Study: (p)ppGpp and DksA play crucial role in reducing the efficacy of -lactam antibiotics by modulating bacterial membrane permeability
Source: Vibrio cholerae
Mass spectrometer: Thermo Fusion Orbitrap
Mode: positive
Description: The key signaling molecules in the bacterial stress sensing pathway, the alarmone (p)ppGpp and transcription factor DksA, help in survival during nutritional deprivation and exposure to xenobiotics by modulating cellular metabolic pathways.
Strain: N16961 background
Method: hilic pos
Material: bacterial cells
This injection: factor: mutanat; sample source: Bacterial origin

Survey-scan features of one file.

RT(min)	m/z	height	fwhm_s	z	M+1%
0.16	524.3068	5.1e3	12	-	-
0.16	113.0598	5.0e3	18	-	-
0.16	322.1803	4.7e3	14	-	-
0.16	228.8130	4.6e3	14	-	-
0.19	376.2596	5.2e4	7	-	-
0.19	473.2648	2.5e4	9	-	-
0.19	453.1675	2.3e4	7	-	-
0.19	978.1242	5.3e3	11	-	-
0.22	192.1747	6.5e3	27	-	-
0.22	846.5568	4.9e3	43	-	-
0.25	886.4938	4.7e3	14	-	-
0.25	151.0965	4.6e3	44	-	-
0.25	134.0635	4.5e3	43	-	-
0.28	994.0986	6.0e3	34	-	-
0.28	686.2011	4.7e3	44	-	-
0.28	200.1839	4.7e3	30	-	-
0.34	298.7259	5.7e3	32	-	-
0.34	444.4048	4.4e3	37	-	-
0.37	553.3692	5.3e3	34	-	-
0.37	123.0918	4.6e3	35	-	-
0.40	427.3784	5.7e3	28	-	-
0.40	118.0945	5.4e3	16	-	-
0.43	329.1726	6.5e3	27	-	-
0.43	832.2402	4.8e3	11	-	-
0.46	555.5568	6.2e3	25	-	-
0.52	538.1627	5.5e3	34	-	-
0.52	659.4401	5.2e3	16	-	-
0.52	205.0860	5.1e3	37	-	-
0.52	612.1818	4.7e3	25	-	-
0.55	827.6246	4.5e3	21	-	-
0.57	829.6219	4.6e3	11	-	-
0.60	372.3191	5.2e3	19	-	-
0.60	132.1020	5.1e3	23	-	-
0.60	263.2492	4.7e3	16	-	-
0.60	978.1249	4.6e3	23	-	-
0.60	502.2649	4.5e3	28	-	-
0.63	306.7399	5.1e3	25	-	-
0.63	849.5900	4.9e3	14	-	-
0.63	264.2534	4.8e3	9	-	-
0.63	680.3980	4.7e3	14	-	-
